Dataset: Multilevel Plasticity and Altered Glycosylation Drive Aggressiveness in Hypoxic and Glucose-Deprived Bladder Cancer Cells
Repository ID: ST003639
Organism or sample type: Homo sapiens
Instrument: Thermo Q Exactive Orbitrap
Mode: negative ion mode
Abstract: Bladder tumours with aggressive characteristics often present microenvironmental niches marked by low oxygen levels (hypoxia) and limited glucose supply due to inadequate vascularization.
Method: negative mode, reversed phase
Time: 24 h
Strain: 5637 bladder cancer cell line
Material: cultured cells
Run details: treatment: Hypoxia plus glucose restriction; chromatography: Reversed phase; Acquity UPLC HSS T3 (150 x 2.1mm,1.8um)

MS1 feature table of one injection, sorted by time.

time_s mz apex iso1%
789 180.989 4.5e4 -
791 475.734 1.1e5 52
791 580.497 9.8e4 -
792 597.487 5.1e5 40
792 570.468 1.2e5 48
792 723.523 4.7e4 -
792 148.026 4.5e4 -
792 188.021 4.1e4 -
793 128.931 7.6e4 -
793 79.952 7.6e4 -
793 79.960 6.6e4 -
793 186.914 5.4e4 -
793 365.238 4.4e4 -
795 148.906 4.4e5 -
795 369.879 7.1e4 -
795 285.009 4.3e4 -
796 95.942 9.5e4 -
796 346.873 4.9e4 -
797 297.281 8.9e4 -
797 112.991 7.5e4 -
797 214.876 6.2e4 -
797 144.997 5.3e4 -
797 134.899 4.3e4 -
799 520.714 5.1e4 -
799 168.989 4.9e4 -
799 142.014 4.6e4 -
800 116.933 1.1e5 -
800 170.010 5.8e4 -
800 187.097 5.0e4 -
800 294.983 5.0e4 -
800 230.987 4.8e4 -
800 161.045 4.7e4 -
800 276.995 4.6e4 -
801 224.060 1.2e5 -
801 881.522 8.6e4 -
801 141.020 5.7e4 -
801 143.927 5.3e4 -
802 160.026 2.1e5 -
802 127.947 9.9e4 -
802 719.490 8.3e4 -
802 509.329 7.6e4 -
802 145.002 7.5e4 -
802 473.773 7.3e4 -
802 285.993 7.3e4 -
802 273.128 6.9e4 -
802 118.008 6.9e4 -
802 183.003 6.6e4 -
802 136.898 5.5e4 -
802 188.032 5.5e4 -
802 766.517 4.8e4 -
804 522.324 5.1e5 35
804 505.334 1.4e5 -
804 112.988 1.2e5 -
804 248.952 4.4e4 -
804 115.913 4.4e4 -
804 116.923 4.2e4 -
805 148.906 3.9e5 -
805 495.305 8.0e4 -
805 768.533 4.7e4 -
807 459.329 5.7e4 -
807 767.519 4.8e4 -
808 146.019 1.2e5 -
808 134.903 7.9e4 -
808 112.991 7.6e4 -
808 489.279 6.0e4 -
808 199.170 4.8e4 -
808 163.026 4.2e4 -
809 146.004 7.9e4 -
809 172.002 7.5e4 -
809 116.923 6.0e4 -
809 134.889 5.0e4 -
809 182.980 5.0e4 -
809 154.014 4.3e4 -
810 113.023 5.4e4 -
810 146.035 5.0e4 -
810 180.016 4.5e4 -
810 285.009 4.4e4 -
814 179.032 3.1e5 -
814 182.997 4.8e4 -
814 248.952 4.7e4 -
814 125.920 4.2e4 -
816 135.953 6.5e4 -
816 599.323 5.9e4 -
817 831.599 1.9e5 55
817 748.527 1.5e5 -
817 116.934 1.5e5 -
817 845.570 6.9e4 -
817 766.544 4.6e4 -
817 128.035 4.5e4 -
817 461.764 4.2e4 -
817 98.397 4.2e4 -
818 349.243 1.5e5 -
818 144.981 1.2e5 -
818 101.001 8.5e4 -
818 851.561 6.0e4 -
818 793.505 5.1e4 -
818 200.033 5.0e4 -
818 294.983 4.8e4 -
818 135.044 4.8e4 -
818 148.026 4.8e4 -
818 131.990 4.6e4 -
818 110.007 4.4e4 -
820 164.021 3.7e5 -
820 746.516 2.3e5 -
820 764.526 1.5e5 -
820 241.073 5.1e4 -
820 729.542 4.1e4 -
821 625.518 9.9e4 -
821 137.024 4.6e4 -
821 372.989 4.6e4 -
821 205.160 4.3e4 -
824 328.989 4.4e5 -
824 144.997 6.5e4 -
825 148.906 5.0e5 -
825 116.933 1.4e5 -
825 137.035 5.2e4 -
826 200.955 6.0e4 -
828 154.014 4.6e4 -
829 134.903 7.6e4 -
829 112.992 7.3e4 -
829 118.022 7.1e4 -
829 700.504 5.2e4 -
829 159.915 4.2e4 -
830 127.926 9.2e4 -
830 156.991 8.3e4 -
830 127.000 4.7e4 -
830 194.856 4.7e4 -
832 834.569 7.4e4 -
832 183.004 6.5e4 -
832 183.042 5.4e4 -
832 118.019 4.1e4 -
833 745.507 1.2e5 -
833 765.530 7.8e4 -
833 871.537 6.4e4 -
833 248.582 6.1e4 -
833 110.975 4.5e4 -
833 168.989 4.2e4 -
834 282.063 1.9e5 -
834 116.934 1.5e5 -
834 133.051 6.9e4 -
834 113.024 4.5e4 -
836 165.041 1.1e5 -
836 223.029 5.8e4 -
836 169.026 5.6e4 -
836 185.058 4.1e4 -
837 146.004 8.1e4 -
837 116.923 5.7e4 -
837 173.829 5.5e4 -
837 797.554 5.3e4 -
838 96.019 1.2e5 -
838 162.866 7.4e4 -
838 313.080 5.3e4 -
838 137.966 4.2e4 -
840 273.021 6.3e4 -
840 183.001 5.3e4 -
840 790.597 5.1e4 -
840 269.249 5.1e4 -
840 145.050 4.9e4 -
841 248.081 2.0e5 -
841 133.015 1.1e5 -
842 827.567 1.3e5 -
842 473.773 9.4e4 -
842 111.937 5.9e4 -
842 833.611 5.2e4 -
842 212.979 5.1e4 -
842 248.951 4.5e4 -
842 294.983 4.4e4 -
844 843.553 1.8e5 -
844 778.563 1.8e5 -
844 876.510 4.5e4 -
844 199.170 4.4e4 -
845 127.926 8.8e4 -
845 158.987 7.2e4 -
845 111.002 5.9e4 -
845 107.919 5.7e4 -
845 180.989 5.4e4 -
845 187.097 4.8e4 -
846 826.564 2.3e5 -
846 816.535 7.5e4 -
846 144.997 5.9e4 -
846 768.533 5.0e4 -
846 160.015 4.8e4 -
846 207.051 4.7e4 -
846 182.997 4.3e4 -
848 145.001 1.1e5 -
848 621.439 1.1e5 -
848 742.542 8.0e4 -
848 603.326 7.1e4 -
848 212.093 6.0e4 -
848 461.763 5.7e4 -
848 200.033 4.7e4 -
848 248.961 4.4e4 -
849 156.030 7.0e4 -
849 150.042 5.6e4 -
850 248.969 8.6e4 -
850 346.873 5.5e4 -
852 849.598 6.4e4 -
852 165.906 5.3e4 -
852 152.986 4.3e4 -
853 156.991 7.3e4 -
853 169.087 4.9e4 -
853 113.024 4.8e4 -
854 116.934 1.8e5 -
854 173.082 4.8e4 -
856 819.521 2.0e5 47
856 98.397 5.0e4 -
857 844.556 9.1e4 -
857 556.496 8.6e4 -
857 138.943 8.0e4 -
857 182.980 4.9e4 -
857 185.058 4.1e4 -
858 573.487 3.5e5 37
858 95.975 1.5e5 -
858 546.468 9.0e4 -
860 128.996 2.1e5 -
860 112.979 7.0e4 -
860 150.030 6.5e4 -
860 152.010 5.4e4 -
861 186.914 5.2e4 -
862 279.234 8.6e4 -
862 112.991 8.2e4 -
862 115.927 5.3e4 -
862 269.249 5.2e4 -
862 366.986 4.8e4 -
864 134.902 8.5e4 -
864 118.021 7.0e4 -
864 281.817 4.7e4 -
865 876.510 4.1e4 -
868 805.583 5.1e5 -
868 311.297 3.1e5 25
868 701.515 2.2e5 53
868 852.580 1.9e5 -
868 461.267 7.5e4 -
868 807.589 6.3e4 -
868 492.721 6.1e4 -
868 842.551 4.8e4 -
872 156.991 6.3e4 -
872 353.344 4.5e4 -
873 337.312 3.9e5 28
873 146.004 9.8e4 -
873 459.329 4.6e4 -
874 853.583 9.7e4 -
874 115.926 5.7e4 -
874 135.044 5.6e4 -
874 200.033 4.8e4 -
874 146.959 4.3e4 -
876 112.991 7.8e4 -
876 833.611 5.1e4 -
876 151.014 5.0e4 -
876 227.974 4.4e4 -
877 146.004 7.8e4 -
877 118.011 5.2e4 -
877 144.985 4.9e4 -
878 727.531 2.7e5 46
878 716.526 5.5e4 -
878 134.035 5.3e4 -
878 137.024 5.1e4 -
880 187.013 5.4e5 -
880 860.540 1.2e5 -
880 95.282 5.5e4 -
881 869.566 1.4e5 56
881 183.003 6.8e4 -
881 829.582 6.8e4 -
881 764.559 4.9e4 -
881 127.001 4.8e4 -
881 182.997 4.5e4 -
881 307.156 4.4e4 -
881 205.160 4.4e4 -
882 821.531 5.3e4 -
884 146.016 6.9e4 -
884 248.081 5.4e4 -
884 285.009 4.8e4 -
885 806.586 1.5e5 -
885 674.487 5.9e4 -
886 281.817 4.7e4 -
886 182.982 4.6e4 -
886 163.026 4.5e4 -
886 185.118 4.4e4 -
888 835.538 2.4e5 48
888 553.214 4.9e4 -
888 297.244 4.8e4 -
889 887.564 4.1e5 -
889 861.553 3.5e5 -
889 268.006 1.0e5 -
889 771.521 1.0e5 -
889 135.935 8.2e4 -
889 772.529 8.0e4 -
889 169.026 4.7e4 -
889 143.891 4.4e4 -
889 230.987 4.1e4 -
890 158.870 2.8e5 -
890 116.936 1.2e5 -
890 146.021 1.0e5 -
890 377.274 6.2e4 -
894 146.016 6.7e4 -
894 159.102 4.8e4 -
894 477.704 4.4e4 -
894 110.007 4.2e4 -
896 146.019 1.3e5 -
897 923.611 9.3e4 -
897 183.002 7.7e4 -
897 118.022 7.5e4 -
898 906.620 1.5e5 55
898 779.564 9.2e4 -
898 133.015 8.5e4 -
898 896.590 7.3e4 -
898 344.958 4.7e4 -
898 205.160 4.5e4 -
900 909.554 1.2e5 -
900 854.593 6.9e4 -
900 163.026 4.6e4 -
900 159.915 4.4e4 -
901 116.933 2.0e5 -
902 303.234 2.3e5 -
902 146.000 1.9e5 -
902 182.974 8.8e4 -
902 229.998 5.3e4 -
904 160.868 1.9e5 -
904 103.003 6.6e4 -
904 269.213 4.6e4 -
904 183.042 4.6e4 -
904 151.014 4.4e4 -
905 673.484 1.5e5 -
905 84.008 1.2e5 -
905 134.903 9.5e4 -
905 115.927 7.9e4 -
905 267.814 5.7e4 -
905 125.936 5.3e4 -
905 138.943 4.5e4 -
905 200.033 4.1e4 -
906 116.934 1.8e5 -
906 888.571 1.7e5 38
906 112.992 1.1e5 -
906 112.978 9.9e4 -
906 183.004 8.6e4 -
906 115.913 8.2e4 -
906 729.544 6.2e4 -
906 248.954 5.7e4 -
906 125.920 5.0e4 -
906 208.098 4.9e4 -
906 187.097 4.6e4 -
906 131.071 4.6e4 -
908 750.531 2.3e5 50
908 146.955 9.2e4 -
908 369.879 7.7e4 -
908 135.044 6.9e4 -
908 381.375 4.5e4 -
909 776.549 3.7e5 -
909 699.501 1.6e5 49
909 768.527 8.0e4 -
909 714.511 6.2e4 -
909 463.312 5.3e4 -
909 142.926 4.8e4 -
909 98.173 4.7e4 -
909 797.535 4.7e4 -
909 180.923 4.7e4 -
910 585.487 1.5e5 37
910 146.975 9.1e4 -
910 740.501 5.9e4 -
910 154.942 5.0e4 -
912 134.885 1.0e5 -
912 149.010 7.2e4 -
913 160.935 1.3e5 -
913 127.926 8.4e4 -
913 202.009 5.1e4 -
913 152.010 4.9e4 -
913 235.842 4.8e4 -
914 221.013 4.7e4 -
916 211.049 2.5e5 -
916 133.015 9.2e4 -
916 161.058 6.2e4 -
916 145.050 6.0e4 -
916 160.015 4.1e4 -
917 137.986 5.5e5 -
917 136.026 5.4e5 -
917 747.521 2.5e5 -
917 113.925 2.3e5 -
917 127.025 1.7e5 -
917 862.558 1.6e5 79
917 155.021 1.5e5 -
917 774.542 1.2e5 -
917 223.985 1.1e5 -
917 185.033 9.6e4 -
917 833.522 9.4e4 -
917 719.490 9.1e4 -
917 855.507 8.1e4 -
917 871.576 6.8e4 -
917 323.222 6.7e4 -
917 196.853 6.3e4 -
917 797.541 5.6e4 -
917 113.024 5.6e4 -
917 347.991 5.3e4 -
917 81.952 5.1e4 -
917 153.005 5.0e4 -
917 188.021 5.0e4 -
917 110.975 4.8e4 -
917 351.186 4.7e4 -
917 101.933 4.1e4 -
918 167.836 5.7e5 -
918 171.831 3.6e5 -
